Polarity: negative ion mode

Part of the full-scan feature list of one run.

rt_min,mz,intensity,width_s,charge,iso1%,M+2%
15.30,1121.850,1.2e1,5,-,-,-
15.30,963.337,1.0e1,4,-,-,-
15.31,697.498,4.5e1,11,-,-,-
15.31,214.868,1.2e1,4,-,-,-
15.31,495.341,1.0e1,3,-,-,-
15.31,711.499,5.8e1,6,1,66,-
15.31,390.712,1.3e1,5,-,-,-
15.32,461.116,4.9e1,6,-,-,-
15.32,925.239,2.4e1,6,-,-,-
15.32,283.786,2.3e1,6,-,-,-
15.32,197.863,2.2e1,7,-,-,-
15.32,316.784,1.9e1,13,-,-,-
15.33,815.417,5.4e1,4,-,-,-
15.33,641.424,5.2e1,14,-,-,-
15.33,1067.510,4.5e1,5,1,78,-
15.33,325.192,3.8e1,3,-,-,-
15.33,777.479,3.7e1,7,-,-,-
15.33,996.578,3.6e1,4,-,-,-
15.33,189.856,1.6e1,4,-,-,-
15.34,114.938,5.4e1,47,-,-,-
15.34,951.816,1.1e1,5,-,-,-
15.35,733.427,4.0e1,3,-,-,-
15.35,184.866,2.5e1,9,-,-,-
15.36,653.356,2.2e1,4,-,-,-
15.37,465.343,6.6e1,12,-,-,-
15.37,1135.856,2.4e1,5,-,-,-
15.37,183.868,2.4e1,4,-,-,-
15.37,559.239,3.1e1,8,-,-,-
15.37,642.426,2.3e1,5,-,-,-
15.37,926.239,1.6e1,4,-,-,-
15.37,895.439,1.3e1,5,-,-,-
15.38,112.988,5.1e1,34,-,-,-
15.38,325.186,3.5e1,3,-,-,-
15.38,739.190,3.3e1,4,-,-,-
15.39,202.859,1.1e1,4,-,-,-
15.40,184.869,3.0e1,4,-,-,-
15.40,713.182,2.3e1,4,-,-,-
15.41,272.799,2.5e1,4,-,-,-
15.41,383.716,1.7e1,3,-,-,-
15.42,901.725,4.3e1,4,-,-,-
15.42,1119.850,2.5e1,7,-,-,-
15.42,887.495,1.4e1,5,-,-,-
15.42,761.483,6.6e1,5,-,-,-
15.42,762.501,3.8e1,5,-,-,-
15.42,374.717,3.2e1,11,-,-,-
15.42,1105.865,2.4e1,5,-,-,-
15.42,276.787,2.2e1,13,-,-,-
15.42,260.804,1.3e1,4,-,-,-
15.43,283.785,2.3e1,5,-,-,-
15.44,396.270,3.6e1,5,-,-,-
15.44,837.497,2.4e1,5,-,-,-
15.44,378.716,1.5e1,5,-,-,-
15.45,531.133,1.7e1,4,-,-,-
15.46,451.342,7.3e1,18,1,43,-
15.46,805.657,2.5e1,5,-,-,-
15.47,437.352,3.4e1,3,-,-,-
15.47,925.246,2.8e1,7,-,-,-
15.47,569.411,2.4e1,3,-,-,-
15.47,909.431,1.4e1,5,-,-,-
15.48,849.497,7.3e1,9,-,-,-
15.48,299.785,2.7e1,13,-,-,-
15.48,287.784,1.2e1,4,-,-,-
15.49,465.339,6.4e1,6,-,-,-
15.49,169.878,1.5e1,7,-,-,-
15.49,263.174,1.5e1,6,-,-,-
15.50,903.701,1.7e1,3,-,-,-
15.51,485.288,5.0e1,5,-,-,-
15.52,683.498,7.3e1,5,-,-,-
15.52,761.500,3.8e1,5,-,-,-
15.52,176.862,1.6e1,6,-,-,-
15.53,697.496,4.5e1,9,-,-,-
15.53,325.192,3.7e1,9,-,-,-
15.53,573.432,2.1e1,8,-,-,-
15.53,798.575,1.9e1,5,-,-,-
15.53,113.930,4.8e1,29,-,-,-
15.53,184.870,3.3e1,6,-,-,-
15.53,198.868,1.9e1,5,-,-,-
15.53,518.973,1.2e1,3,-,-,-
15.54,711.504,6.0e1,13,-,-,-
15.54,184.865,4.1e1,15,-,-,-
15.54,134.898,3.4e1,24,-,-,-
15.54,452.334,3.1e1,5,-,-,-
15.54,698.510,3.0e1,3,-,-,-
15.54,272.801,2.3e1,5,-,-,-
15.54,316.788,1.8e1,3,-,-,-
15.55,669.505,4.5e1,4,-,-,-
15.55,850.499,3.4e1,3,-,-,-
15.55,283.784,2.3e1,5,-,-,-
15.55,915.676,2.1e1,4,-,-,-
15.56,480.380,6.9e1,16,-,-,-
15.56,118.934,3.8e1,16,-,-,-
15.56,174.869,3.2e1,4,-,-,-
15.56,1120.859,2.4e1,5,-,-,-
15.56,396.266,1.5e1,4,-,-,-
15.56,292.786,1.2e1,6,-,-,-
15.58,201.858,4.1e1,3,-,-,-
15.58,374.713,2.7e1,7,-,-,-
15.58,714.187,1.6e1,6,-,-,-
15.58,486.298,1.4e1,6,-,-,-
15.59,710.493,4.8e1,18,-,-,-
